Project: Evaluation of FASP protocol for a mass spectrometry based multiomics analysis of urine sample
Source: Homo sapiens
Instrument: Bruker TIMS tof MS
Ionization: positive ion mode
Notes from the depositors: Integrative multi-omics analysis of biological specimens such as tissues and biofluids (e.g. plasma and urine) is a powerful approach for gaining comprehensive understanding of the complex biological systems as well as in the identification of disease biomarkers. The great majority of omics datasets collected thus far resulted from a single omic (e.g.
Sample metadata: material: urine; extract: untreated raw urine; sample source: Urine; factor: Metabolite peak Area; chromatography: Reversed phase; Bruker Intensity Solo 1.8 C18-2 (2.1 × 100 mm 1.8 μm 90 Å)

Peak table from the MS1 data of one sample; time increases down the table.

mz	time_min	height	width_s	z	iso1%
316.190	9.20	6.9e3	6	-	-
295.201	9.20	6.0e3	5	1	19
489.241	9.20	5.9e3	10	1	37
219.171	9.20	3.9e3	6	1	22
94.031	9.20	2.4e3	5	-	-
521.231	9.22	3.6e3	7	1	37
272.146	9.22	3.3e3	7	1	18
306.239	9.22	2.5e3	5	-	-
468.216	9.23	1.8e3	5	1	28
287.196	9.24	6.8e3	9	1	24
269.186	9.24	5.5e3	8	1	22
311.196	9.24	4.3e3	10	-	-
299.196	9.24	2.8e3	8	-	-
700.381	9.25	5.4e3	6	1	39
203.067	9.25	2.3e3	9	-	-
173.057	9.25	1.8e3	9	-	-
161.057	9.25	1.8e3	10	-	-
307.092	9.26	3.6e3	8	1	26
440.241	9.26	2.9e3	6	1	34
501.133	9.26	2.5e3	4	-	-
579.175	9.26	2.4e3	10	-	-
245.089	9.26	2.4e3	8	-	-
115.052	9.26	2.2e3	9	-	-
273.217	9.26	1.8e3	10	-	-
295.092	9.26	1.8e3	10	-	-
262.234	9.27	5.9e3	5	1	26
519.143	9.27	3.5e3	4	-	-
274.140	9.27	2.7e3	9	-	-
253.151	9.27	1.8e3	7	-	-
450.170	9.28	6.4e3	9	1	25
389.176	9.28	4.3e3	7	-	-
585.294	9.28	4.1e3	4	1	30
604.308	9.28	3.1e3	3	-	-
76.038	9.28	2.2e3	9	-	-
1065.512	9.28	1.8e3	6	-	-
508.255	9.29	4.4e3	4	-	-
200.125	9.29	4.2e3	9	-	-
319.222	9.29	4.2e3	5	1	25
320.145	9.29	2.7e3	7	1	28
265.103	9.29	1.8e3	5	-	-
513.292	9.30	2.0e3	5	-	-
195.135	9.31	8.7e3	7	1	15
251.176	9.31	2.2e3	9	-	-
503.218	9.31	2.0e3	9	1	44
213.146	9.32	9.1e3	8	1	17
170.058	9.33	8.4e3	8	-	-
429.168	9.33	2.4e3	10	-	-
382.254	9.33	2.0e3	6	-	-
221.078	9.34	6.0e3	8	-	-
564.242	9.34	5.7e3	9	-	-
317.207	9.34	2.7e3	9	-	-
601.288	9.34	1.8e3	5	-	-
541.124	9.35	6.7e3	8	1	28
233.078	9.35	3.0e3	9	-	-
536.169	9.35	2.9e3	9	-	-
326.106	9.35	2.8e3	9	-	-
343.113	9.36	3.2e3	10	-	-
535.245	9.36	1.7e3	8	-	-
397.228	9.37	3.2e3	5	-	-
315.130	9.37	3.0e3	7	1	30
489.224	9.37	2.5e3	7	1	25
505.234	9.38	9.8e3	9	1	34
500.279	9.38	6.9e3	9	1	37
289.212	9.38	6.1e3	9	1	19
450.210	9.38	4.5e3	5	-	-
384.269	9.38	3.0e3	5	1	24
253.192	9.39	8.9e3	8	-	-
543.284	9.39	8.0e3	8	1	33
204.084	9.39	7.9e3	9	1	16
506.289	9.39	4.1e3	5	1	32
483.252	9.39	3.0e3	8	-	-
225.106	9.39	2.3e3	9	-	-
412.279	9.39	2.1e3	11	-	-
442.166	9.39	1.7e3	9	-	-
229.122	9.40	5.3e3	5	-	-
466.310	9.40	3.5e3	6	1	40
222.094	9.40	2.4e3	7	-	-
442.319	9.40	1.7e3	8	-	-
486.167	9.41	4.1e3	8	1	31
297.164	9.41	2.7e3	12	-	-
494.287	9.41	3.4e3	6	1	33
305.207	9.41	2.5e3	8	-	-
297.176	9.41	2.3e3	8	-	-
430.289	9.42	4.4e3	8	-	-
415.189	9.42	1.9e3	9	-	-
253.177	9.42	1.9e3	8	-	-
263.160	9.42	1.9e3	11	-	-
527.278	9.43	9.7e3	8	1	33
239.161	9.43	3.3e3	11	-	-
254.195	9.43	2.3e3	9	-	-
351.248	9.43	2.0e3	8	-	-
333.237	9.43	1.9e3	8	-	-
613.350	9.43	1.8e3	3	-	-
558.179	9.44	1.9e3	4	-	-
343.131	9.45	2.1e3	10	-	-
462.169	9.47	6.9e3	9	1	33
257.171	9.47	1.8e3	12	-	-
223.094	9.48	2.8e3	9	1	22
450.209	9.49	4.8e3	6	-	-
518.289	9.49	4.7e3	5	1	32
421.105	9.49	3.4e3	8	-	-
345.165	9.50	3.6e3	7	1	33
468.216	9.50	1.7e3	8	-	-
449.246	9.51	2.2e3	9	1	28
179.141	9.51	2.0e3	5	-	-
237.145	9.52	5.1e3	10	-	-
399.196	9.52	3.3e3	6	-	-
453.168	9.52	2.5e3	8	-	-
325.160	9.52	1.8e3	7	-	-
241.176	9.52	1.8e3	10	-	-
457.198	9.53	2.5e3	9	1	33
284.124	9.53	1.8e3	10	-	-
279.155	9.54	3.1e3	10	-	-
477.166	9.54	2.7e3	4	-	-
501.256	9.54	2.0e3	6	1	29
339.118	9.54	1.9e3	9	1	23
165.088	9.55	3.9e3	6	1	20
334.124	9.55	3.6e3	10	1	25
454.176	9.55	3.0e3	9	-	-
259.129	9.55	2.4e3	7	-	-
261.144	9.55	1.8e3	8	-	-
277.139	9.56	7.4e3	8	-	-
201.052	9.56	3.6e3	9	1	21
307.158	9.56	3.5e3	8	-	-
268.151	9.56	2.4e3	8	-	-
130.048	9.56	1.7e3	10	-	-
311.157	9.57	5.7e3	9	-	-
302.171	9.57	5.0e3	4	1	25
278.142	9.57	2.5e3	4	-	-
551.203	9.57	2.3e3	8	-	-
529.255	9.57	2.0e3	8	-	-
253.151	9.57	2.0e3	6	-	-
318.205	9.58	7.3e3	6	1	23
356.238	9.58	2.3e3	7	-	-
269.186	9.59	4.0e3	9	-	-
181.083	9.59	2.7e3	8	-	-
288.200	9.60	6.9e3	9	-	-
498.263	9.60	4.4e3	9	1	33
541.268	9.60	4.2e3	9	-	-
305.207	9.60	4.2e3	8	1	27
215.161	9.62	2.1e3	9	-	-
251.175	9.62	1.9e3	4	-	-
362.230	9.62	1.8e3	6	1	29
333.238	9.63	4.0e3	6	1	27
260.254	9.63	2.5e3	4	-	-
220.094	9.63	1.9e3	9	-	-
363.211	9.64	4.9e3	8	-	-
315.227	9.64	4.1e3	4	-	-
197.078	9.64	3.2e3	4	-	-
544.304	9.64	2.7e3	10	-	-
72.080	9.64	2.5e3	2	-	-
335.181	9.64	2.3e3	8	1	33
253.140	9.64	2.2e3	10	-	-
269.172	9.64	2.1e3	5	-	-
236.125	9.64	1.9e3	9	-	-
463.226	9.65	9.3e3	9	1	37
219.171	9.65	3.8e3	9	1	23
510.270	9.65	3.7e3	5	-	-
448.300	9.65	2.3e3	7	-	-
435.193	9.66	3.3e3	8	-	-
331.222	9.66	6.3e3	10	-	-
553.286	9.66	3.0e3	5	-	-
547.244	9.66	3.0e3	6	1	41
349.232	9.67	9.4e3	6	1	30
503.218	9.67	5.9e3	9	1	33
555.302	9.67	2.6e3	5	1	48
150.057	9.67	1.8e3	3	-	-
525.262	9.68	5.5e3	6	1	36
378.222	9.68	2.3e3	7	-	-
233.078	9.68	1.7e3	9	-	-
465.242	9.69	9.3e3	8	1	26
268.096	9.69	2.9e3	9	1	26
430.289	9.69	1.9e3	7	1	27
466.310	9.70	4.0e3	7	-	-
478.165	9.70	2.5e3	8	1	35
412.279	9.70	2.2e3	7	1	26
232.982	9.71	3.0e3	28	-	-
340.243	9.72	9.4e3	11	1	20
547.137	9.73	7.9e3	8	1	36
201.161	9.73	3.1e3	9	-	-
395.201	9.73	2.7e3	9	1	25
297.217	9.73	1.9e3	5	-	-
490.200	9.74	8.7e3	16	1	32
237.145	9.74	5.4e3	10	1	19
549.259	9.74	4.3e3	10	1	34
413.174	9.74	4.2e3	11	-	-
299.193	9.75	2.0e3	10	1	27
496.157	9.75	1.9e3	5	-	-
146.025	9.75	1.9e3	5	-	-
204.084	9.76	6.4e3	9	-	-
557.119	9.76	4.2e3	5	1	32
328.115	9.76	2.8e3	3	1	18
397.107	9.76	2.8e3	9	-	-
180.099	9.76	2.6e3	9	-	-
260.128	9.76	2.2e3	5	-	-
306.133	9.77	4.2e3	5	1	18
413.211	9.77	3.2e3	11	-	-
288.122	9.77	2.7e3	6	-	-
529.288	9.77	2.3e3	8	1	41
428.310	9.77	2.0e3	5	1	34
332.225	9.77	1.9e3	9	-	-
223.166	9.78	5.9e3	13	-	-
160.131	9.78	3.2e3	8	-	-
327.118	9.78	2.3e3	8	-	-
602.291	9.79	7.9e3	8	1	36
237.182	9.79	7.6e3	10	-	-
439.188	9.79	3.1e3	12	-	-
453.203	9.79	3.0e3	10	-	-
481.219	9.79	2.8e3	5	1	25
403.225	9.79	2.8e3	14	1	23
318.168	9.80	4.0e3	7	-	-
303.174	9.80	2.4e3	10	-	-
257.153	9.81	1.8e3	10	-	-
453.167	9.82	2.3e3	9	-	-
492.216	9.82	3.5e3	10	-	-
221.078	9.84	1.8e3	3	-	-
202.141	9.85	6.8e3	8	-	-
156.136	9.85	5.7e3	7	-	-
224.123	9.85	5.2e3	7	1	17
114.126	9.85	5.2e3	8	1	12
55.053	9.85	2.8e3	8	-	-
325.244	9.86	2.1e3	7	-	-
448.299	9.87	3.1e3	8	1	33
239.161	9.87	2.2e3	17	-	-
302.171	9.88	9.0e3	9	-	-
480.215	9.88	8.9e3	5	-	-
312.080	9.88	7.6e3	9	1	20
624.329	9.88	7.5e3	9	1	47
276.195	9.88	6.3e3	5	-	-
259.169	9.88	6.0e3	5	1	19
255.207	9.88	5.0e3	11	1	23
304.187	9.88	3.7e3	5	-	-
272.088	9.88	2.7e3	4	-	-
500.182	9.89	2.9e3	7	1	31
115.052	9.90	3.2e3	13	-	-
534.320	9.91	4.8e3	9	-	-
529.255	9.91	2.0e3	8	-	-
273.217	9.91	1.7e3	13	-	-
334.160	9.91	1.7e3	9	-	-
384.269	9.92	3.7e3	5	1	34
323.086	9.93	2.3e3	5	-	-
303.191	9.94	3.3e3	9	-	-
393.185	9.94	2.6e3	10	1	34
569.119	9.95	6.8e3	9	1	31
411.195	9.95	5.0e3	10	-	-
185.057	9.95	4.4e3	9	-	-
547.137	9.95	3.4e3	4	-	-
566.179	9.95	3.3e3	9	1	29
310.160	9.95	1.9e3	8	-	-
335.087	9.96	2.9e3	9	1	26
217.156	9.96	2.5e3	10	-	-
219.171	9.96	2.5e3	6	-	-
300.195	9.96	2.3e3	5	1	30
215.067	9.96	2.1e3	10	-	-
342.259	9.97	7.4e3	6	-	-
504.179	9.97	2.3e3	12	1	34
283.169	9.97	2.0e3	6	1	24
203.176	9.97	1.9e3	10	-	-
329.153	9.97	1.7e3	9	-	-
596.371	9.98	1.9e3	7	1	52
233.114	9.99	2.1e3	8	-	-
251.124	9.99	2.1e3	9	-	-
306.189	9.99	1.9e3	4	-	-
173.057	9.99	2.8e3	10	-	-
295.223	9.99	1.9e3	10	-	-
571.134	10.00	9.2e3	10	1	32
613.387	10.00	3.5e3	6	1	45
355.112	10.00	2.8e3	9	1	29
247.177	10.01	5.4e3	8	-	-
309.203	10.01	2.6e3	9	-	-
305.181	10.01	2.4e3	7	-	-
253.192	10.01	1.7e3	13	-	-
182.115	10.02	9.5e3	8	-	-
271.202	10.02	4.0e3	9	1	18
289.186	10.02	2.9e3	7	-	-
235.166	10.03	9.0e3	10	1	20
401.211	10.03	8.0e3	5	1	22
225.182	10.03	5.2e3	11	1	18
371.107	10.03	4.0e3	9	-	-
189.161	10.03	3.3e3	5	1	17
261.202	10.03	3.1e3	6	1	18
437.209	10.03	3.1e3	9	-	-
180.099	10.03	2.6e3	6	-	-
419.222	10.03	2.0e3	10	1	24
307.219	10.03	2.0e3	7	-	-
197.187	10.03	1.8e3	5	-	-
291.116	10.04	8.5e3	7	1	16
459.214	10.04	8.2e3	11	1	31
205.177	10.04	5.3e3	10	-	-
243.192	10.04	3.3e3	6	1	19
381.207	10.04	2.3e3	11	1	24
437.232	10.04	2.1e3	8	-	-
164.104	10.04	1.8e3	7	-	-
251.073	10.04	1.8e3	10	-	-
355.258	10.05	2.6e3	6	1	36
363.196	10.05	1.8e3	9	-	-
382.254	10.05	1.8e3	6	1	34
557.317	10.06	6.9e3	5	1	38
330.182	10.06	5.4e3	7	-	-
366.259	10.06	2.1e3	9	-	-
183.118	10.07	1.8e3	8	-	-
532.304	10.09	2.2e3	5	-	-
476.225	10.10	7.8e3	6	1	29
505.197	10.10	3.9e3	11	1	49
256.260	10.10	3.7e3	4	1	15
735.545	10.11	5.3e3	4	1	56
71.085	10.11	1.7e3	10	-	-
93.053	10.12	3.8e3	8	-	-
500.242	10.13	2.7e3	9	-	-
207.172	10.13	2.5e3	4	-	-
289.176	10.13	2.5e3	7	-	-
306.202	10.15	5.5e3	4	-	-
312.080	10.15	1.7e3	4	-	-
504.214	10.16	1.9e3	5	-	-
69.069	10.16	1.8e3	9	-	-
230.673	10.17	4.0e3	4	-	-
212.234	10.17	3.2e3	4	-	-
367.131	10.18	7.4e3	10	1	23
476.185	10.18	4.7e3	12	1	35
237.182	10.18	2.6e3	13	-	-
299.193	10.19	3.7e3	9	-	-
285.164	10.19	2.3e3	4	-	-
367.215	10.19	2.3e3	7	-	-
327.139	10.19	1.9e3	10	-	-
449.247	10.19	1.7e3	4	-	-
531.302	10.21	7.6e3	5	1	38
533.265	10.21	3.3e3	10	-	-
453.203	10.21	2.2e3	12	1	31
407.198	10.22	3.9e3	8	1	28
317.243	10.22	1.9e3	10	1	33
195.047	10.22	1.8e3	7	-	-
281.222	10.22	1.7e3	5	-	-
61.039	10.23	6.2e3	10	-	-
429.179	10.23	3.9e3	5	1	24
299.233	10.23	2.9e3	10	1	30
490.201	10.23	2.6e3	9	-	-
315.176	10.23	2.4e3	9	-	-
357.173	10.23	2.1e3	9	-	-
62.059	10.23	1.7e3	13	-	-
83.084	10.24	3.5e3	9	-	-
57.069	10.24	2.4e3	15	-	-
141.016	10.24	2.1e3	8	-	-
385.305	10.24	2.1e3	10	-	-
334.290	10.25	5.6e3	5	1	20
368.274	10.25	4.4e3	5	1	24
451.188	10.25	4.1e3	11	1	36
597.355	10.25	3.5e3	9	1	43
637.347	10.25	2.2e3	9	1	57
344.274	10.26	5.7e3	5	1	26
288.286	10.26	4.2e3	10	1	20
615.365	10.26	3.9e3	9	1	36
465.242	10.26	3.6e3	9	1	33
321.174	10.26	3.2e3	9	1	24
439.336	10.26	2.0e3	8	1	34
293.132	10.27	4.8e3	8	-	-
290.746	10.27	3.9e3	4	-	-
251.122	10.27	3.4e3	14	1	21
199.019	10.28	2.8e3	10	-	-
242.245	10.29	3.2e3	6	1	27
139.146	10.30	2.2e3	9	-	-
357.274	10.30	6.5e3	4	-	-
177.037	10.30	4.5e3	9	1	8
159.027	10.30	2.3e3	9	-	-
511.283	10.30	2.2e3	10	-	-
371.141	10.30	1.8e3	9	-	-
347.152	10.30	1.8e3	4	-	-
295.147	10.31	3.9e3	6	-	-
379.206	10.31	2.7e3	8	1	27
514.258	10.31	2.3e3	9	1	42
577.218	10.32	2.4e3	8	-	-
386.285	10.32	1.7e3	4	-	-
519.213	10.33	4.9e3	9	1	30
289.212	10.33	4.9e3	9	-	-
373.268	10.34	2.5e3	11	-	-
409.216	10.34	2.2e3	6	-	-
353.189	10.35	3.2e3	21	-	-
476.185	10.35	2.8e3	9	1	37
427.227	10.35	2.8e3	5	-	-
355.258	10.35	1.9e3	13	1	33
485.229	10.36	4.3e3	10	1	33
445.237	10.36	1.7e3	5	1	37
287.217	10.37	1.8e3	9	-	-
266.169	10.38	9.3e3	7	1	14
491.255	10.38	3.0e3	5	-	-
453.167	10.39	8.9e3	13	1	27
340.112	10.39	4.3e3	11	1	24
321.201	10.39	3.5e3	8	1	30
197.078	10.39	2.8e3	3	-	-
200.235	10.39	2.0e3	6	-	-
318.130	10.40	4.3e3	10	-	-
165.089	10.40	3.1e3	9	-	-
320.184	10.40	2.1e3	14	-	-
288.286	10.41	5.1e3	5	1	22
301.248	10.43	4.4e3	10	-	-
478.281	10.43	2.7e3	10	-	-
439.188	10.43	2.6e3	29	-	-
495.215	10.43	1.8e3	6	-	-
347.180	10.43	1.7e3	9	-	-
288.249	10.44	7.2e3	5	1	17
226.177	10.44	3.9e3	7	1	24
